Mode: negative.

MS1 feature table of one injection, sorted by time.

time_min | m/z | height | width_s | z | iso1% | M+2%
9.17 | 160.843 | 2.7e1 | 14 | - | - | -
9.17 | 100.934 | 1.8e1 | 6 | - | - | -
9.19 | 293.179 | 2.8e1 | 7 | - | - | -
9.20 | 127.874 | 2.1e1 | 6 | - | - | -
9.20 | 447.129 | 1.8e1 | 5 | - | - | -
9.20 | 199.807 | 1.7e1 | 8 | - | - | -
9.21 | 159.871 | 1.5e1 | 6 | - | - | -
9.22 | 141.868 | 1.2e1 | 8 | - | - | -
9.23 | 103.923 | 1.3e1 | 3 | - | - | -
9.23 | 678.004 | 1.1e1 | 4 | - | - | -
9.25 | 647.009 | 2.6e1 | 4 | - | - | -
9.25 | 522.058 | 1.8e1 | 6 | - | - | -
9.25 | 161.864 | 1.4e1 | 6 | - | - | -
9.28 | 160.842 | 2.8e1 | 5 | - | - | -
9.28 | 117.928 | 1.9e1 | 4 | - | - | -
9.28 | 170.834 | 6.5e1 | 21 | - | - | -
9.28 | 512.024 | 3.2e1 | 3 | - | - | -
9.28 | 100.930 | 1.7e1 | 6 | - | - | -
9.29 | 293.177 | 2.5e1 | 6 | - | - | -
9.30 | 134.887 | 2.1e1 | 3 | - | - | -
9.30 | 206.974 | 1.1e1 | 3 | - | - | -
9.31 | 172.832 | 5.2e1 | 24 | - | - | -
9.34 | 512.031 | 2.9e1 | 5 | - | - | -
9.35 | 531.088 | 5.5e1 | 6 | - | - | -
9.35 | 102.949 | 2.5e1 | 4 | - | - | -
9.36 | 136.876 | 2.2e1 | 14 | - | - | -
9.37 | 134.874 | 1.7e1 | 5 | - | - | -
9.41 | 218.867 | 1.2e1 | 2 | - | - | -
9.42 | 159.871 | 1.7e1 | 5 | - | - | -
9.43 | 100.932 | 2.2e1 | 6 | - | - | -
9.44 | 174.830 | 2.8e1 | 23 | - | - | -
9.44 | 117.927 | 1.9e1 | 7 | - | - | -
9.45 | 127.868 | 2.8e1 | 13 | - | - | -
9.45 | 195.807 | 3.6e1 | 6 | - | - | -
9.46 | 183.015 | 1.5e1 | 8 | - | - | -
9.49 | 141.870 | 1.4e1 | 7 | - | - | -
9.50 | 161.868 | 1.1e1 | 5 | - | - | -
9.50 | 293.176 | 1.8e1 | 4 | - | - | -
9.51 | 180.877 | 1.4e1 | 3 | - | - | -
9.53 | 103.918 | 1.6e1 | 3 | - | - | -
9.53 | 145.929 | 1.4e1 | 4 | - | - | -
9.53 | 141.865 | 1.3e1 | 5 | - | - | -
9.55 | 168.988 | 1.7e1 | 7 | - | - | -
9.56 | 143.864 | 1.2e1 | 5 | - | - | -
9.56 | 102.952 | 1.7e1 | 5 | - | - | -
9.57 | 368.975 | 4.7e1 | 3 | - | - | -
9.59 | 197.808 | 6.6e1 | 14 | - | - | -
9.59 | 100.930 | 1.9e1 | 4 | - | - | -
9.59 | 157.859 | 1.6e1 | 4 | - | - | -
9.61 | 137.007 | 3.5e1 | 32 | - | - | -
9.61 | 127.867 | 2.5e1 | 3 | - | - | -
9.61 | 157.865 | 1.2e1 | 5 | - | - | -
9.62 | 174.826 | 3.4e1 | 4 | - | - | -
9.64 | 164.839 | 1.5e1 | 2 | - | - | -
9.66 | 197.806 | 5.8e1 | 5 | - | - | -
9.66 | 199.803 | 3.8e1 | 10 | - | - | -
9.67 | 368.977 | 3.5e1 | 9 | - | - | -
9.67 | 134.893 | 1.5e1 | 4 | - | - | -
9.67 | 138.876 | 1.0e1 | 6 | - | - | -
9.67 | 102.945 | 1.6e1 | 13 | - | - | -
9.69 | 136.872 | 1.8e1 | 11 | - | - | -
9.72 | 176.830 | 1.2e1 | 4 | - | - | -
9.72 | 127.870 | 3.2e1 | 6 | - | - | -
9.72 | 143.863 | 1.2e1 | 8 | - | - | -
9.75 | 145.932 | 1.3e1 | 4 | - | - | -
9.75 | 179.842 | 1.1e1 | 5 | - | - | -
9.80 | 138.870 | 1.4e1 | 6 | - | - | -
9.81 | 249.183 | 3.6e1 | 9 | - | - | -
9.81 | 137.008 | 2.9e1 | 4 | - | - | -
9.82 | 115.919 | 3.7e1 | 45 | - | - | -
9.82 | 117.926 | 1.9e1 | 4 | - | - | -
9.82 | 103.921 | 1.4e1 | 9 | - | - | -
9.83 | 127.869 | 2.7e1 | 9 | - | - | -
9.84 | 531.270 | 2.6e1 | 6 | - | - | -
9.84 | 159.865 | 1.1e1 | 6 | - | - | -
9.85 | 177.847 | 1.1e1 | 11 | - | - | -
9.86 | 521.261 | 1.4e1 | 6 | - | - | -
9.87 | 122.895 | 1.2e1 | 14 | - | - | -
9.89 | 134.893 | 1.7e1 | 4 | - | - | -
9.89 | 405.266 | 1.4e1 | 7 | - | - | -
9.89 | 162.839 | 6.0e1 | 38 | - | - | -
9.90 | 199.806 | 4.3e1 | 6 | - | - | -
9.90 | 141.873 | 1.3e1 | 5 | - | - | -
9.91 | 176.826 | 1.2e1 | 5 | - | - | -
9.92 | 172.830 | 5.0e1 | 7 | - | - | -
9.93 | 339.195 | 1.6e1 | 5 | - | - | -
9.94 | 125.873 | 4.3e1 | 16 | - | - | -
9.94 | 145.928 | 1.1e1 | 2 | - | - | -
9.94 | 117.930 | 1.8e1 | 10 | - | - | -
9.97 | 102.948 | 2.3e1 | 24 | - | - | -
9.98 | 137.007 | 3.4e1 | 7 | - | - | -
9.99 | 136.873 | 2.0e1 | 6 | - | - | -
10.00 | 100.932 | 2.8e1 | 4 | - | - | -
10.01 | 117.930 | 1.9e1 | 6 | - | - | -
10.02 | 146.935 | 1.4e1 | 6 | - | - | -
10.02 | 183.011 | 1.3e1 | 6 | - | - | -
10.03 | 145.934 | 1.3e1 | 6 | - | - | -
10.04 | 675.356 | 7.8e1 | 10 | 1 | 48 | -
10.04 | 721.364 | 4.0e1 | 6 | 1 | 49 | -
10.04 | 711.327 | 2.3e1 | 4 | - | - | -
10.05 | 485.282 | 3.6e1 | 16 | - | - | -
10.05 | 115.923 | 2.7e1 | 5 | - | - | -
10.05 | 161.861 | 1.6e1 | 5 | - | - | -
10.06 | 485.272 | 3.6e1 | 10 | - | - | -
10.07 | 160.842 | 6.1e1 | 39 | - | - | -
10.07 | 172.831 | 5.9e1 | 22 | - | - | -
10.07 | 168.837 | 5.2e1 | 13 | - | - | -
10.09 | 137.010 | 3.8e1 | 11 | - | - | -
10.10 | 316.730 | 1.1e1 | 5 | - | - | -
10.11 | 170.834 | 7.2e1 | 28 | - | - | -
10.11 | 134.884 | 3.2e1 | 3 | - | - | -
10.11 | 127.870 | 3.2e1 | 19 | - | - | -
10.13 | 531.274 | 2.4e1 | 7 | - | - | -
10.13 | 164.837 | 2.2e1 | 20 | - | - | -
10.13 | 100.933 | 2.1e1 | 7 | - | - | -
10.16 | 201.804 | 1.2e1 | 3 | - | - | -
10.16 | 183.011 | 1.4e1 | 3 | - | - | -
10.19 | 197.807 | 6.8e1 | 22 | - | - | -
10.22 | 162.842 | 4.9e1 | 5 | - | - | -
10.22 | 100.927 | 2.1e1 | 5 | - | - | -
10.22 | 146.941 | 1.2e1 | 6 | - | - | -
10.23 | 174.831 | 2.9e1 | 10 | - | - | -
10.23 | 485.280 | 2.1e1 | 3 | - | - | -
10.25 | 137.009 | 3.8e1 | 5 | - | - | -
10.25 | 127.873 | 2.1e1 | 3 | - | - | -
10.26 | 170.832 | 6.5e1 | 10 | - | - | -
10.26 | 117.924 | 1.8e1 | 5 | - | - | -
10.27 | 531.280 | 2.2e1 | 8 | - | - | -
10.27 | 485.270 | 3.1e1 | 5 | - | - | -
10.27 | 136.870 | 1.6e1 | 6 | - | - | -
10.27 | 265.152 | 1.2e1 | 5 | - | - | -
10.28 | 141.869 | 1.2e1 | 3 | - | - | -
10.30 | 675.360 | 7.6e1 | 5 | - | - | -
10.30 | 722.377 | 2.2e1 | 4 | - | - | -
10.30 | 100.931 | 1.5e1 | 4 | - | - | -
10.31 | 721.365 | 3.4e1 | 13 | - | - | -
10.31 | 127.870 | 3.3e1 | 15 | - | - | -
10.31 | 114.942 | 1.1e1 | 5 | - | - | -
10.32 | 125.873 | 4.2e1 | 34 | - | - | -
10.32 | 117.930 | 2.4e1 | 6 | - | - | -
10.33 | 199.805 | 3.9e1 | 18 | - | - | -
10.33 | 711.336 | 2.2e1 | 5 | - | - | -
10.33 | 339.193 | 1.6e1 | 4 | - | - | -
10.34 | 197.807 | 7.4e1 | 9 | - | - | -
10.35 | 180.866 | 1.3e1 | 3 | - | - | -
10.36 | 160.844 | 5.9e1 | 7 | - | - | -
10.36 | 485.277 | 2.6e1 | 3 | - | - | -
10.37 | 159.867 | 1.2e1 | 9 | - | - | -
10.38 | 442.166 | 1.2e1 | 6 | - | - | -
10.39 | 102.951 | 2.1e1 | 12 | - | - | -
10.39 | 339.200 | 1.5e1 | 10 | - | - | -
10.39 | 178.976 | 1.1e1 | 7 | - | - | -
10.40 | 405.274 | 1.2e1 | 5 | - | - | -
10.40 | 265.143 | 1.1e1 | 4 | - | - | -
10.41 | 138.870 | 1.8e1 | 23 | - | - | -
10.42 | 145.933 | 1.7e1 | 2 | - | - | -
10.43 | 722.374 | 1.2e1 | 14 | - | - | -
10.45 | 180.855 | 1.1e1 | 4 | - | - | -
10.47 | 134.891 | 1.9e1 | 5 | - | - | -
10.47 | 316.728 | 1.2e1 | 5 | - | - | -
10.48 | 172.833 | 5.7e1 | 19 | - | - | -
10.48 | 405.267 | 1.6e1 | 3 | - | - | -
10.49 | 141.866 | 1.3e1 | 5 | - | - | -
10.50 | 162.984 | 1.1e1 | 4 | - | - | -
10.51 | 100.931 | 2.1e1 | 5 | - | - | -
10.53 | 127.871 | 3.2e1 | 5 | - | - | -
10.53 | 183.018 | 1.5e1 | 8 | - | - | -
10.54 | 197.809 | 7.0e1 | 12 | - | - | -
10.54 | 195.813 | 5.5e1 | 5 | - | - | -
10.54 | 143.862 | 1.2e1 | 5 | - | - | -
10.54 | 170.834 | 6.7e1 | 24 | - | - | -
10.55 | 195.811 | 6.5e1 | 63 | - | - | -
10.55 | 117.926 | 1.9e1 | 8 | - | - | -
10.55 | 161.862 | 1.2e1 | 4 | - | - | -
10.57 | 141.871 | 1.5e1 | 9 | - | - | -
10.57 | 157.866 | 1.1e1 | 6 | - | - | -
10.58 | 675.357 | 6.2e1 | 4 | - | - | -
10.58 | 137.009 | 4.1e1 | 4 | - | - | -
10.63 | 199.807 | 4.9e1 | 15 | - | - | -
10.63 | 265.150 | 2.4e1 | 6 | - | - | -
10.63 | 136.867 | 1.5e1 | 4 | - | - | -
10.65 | 103.922 | 1.2e1 | 10 | - | - | -
10.67 | 100.931 | 1.6e1 | 9 | - | - | -
10.68 | 162.839 | 6.5e1 | 97 | - | - | -
10.68 | 174.827 | 2.9e1 | 5 | - | - | -
10.69 | 405.260 | 2.0e1 | 4 | - | - | -
10.71 | 160.842 | 7.4e1 | 41 | - | - | -
10.72 | 170.833 | 6.3e1 | 3 | - | - | -
10.72 | 195.808 | 6.2e1 | 2 | - | - | -
10.76 | 172.832 | 6.3e1 | 13 | - | - | -
10.76 | 136.877 | 2.6e1 | 5 | - | - | -
10.78 | 127.873 | 3.0e1 | 15 | - | - | -
10.78 | 138.873 | 1.5e1 | 7 | - | - | -
10.79 | 439.943 | 1.1e1 | 5 | - | - | -
10.80 | 125.875 | 4.2e1 | 21 | - | - | -
10.80 | 117.930 | 2.1e1 | 17 | - | - | -
10.82 | 197.809 | 7.9e1 | 19 | - | - | -
10.82 | 485.296 | 1.4e1 | 6 | - | - | -
10.82 | 134.895 | 2.2e1 | 12 | - | - | -
10.82 | 164.841 | 1.9e1 | 6 | - | - | -
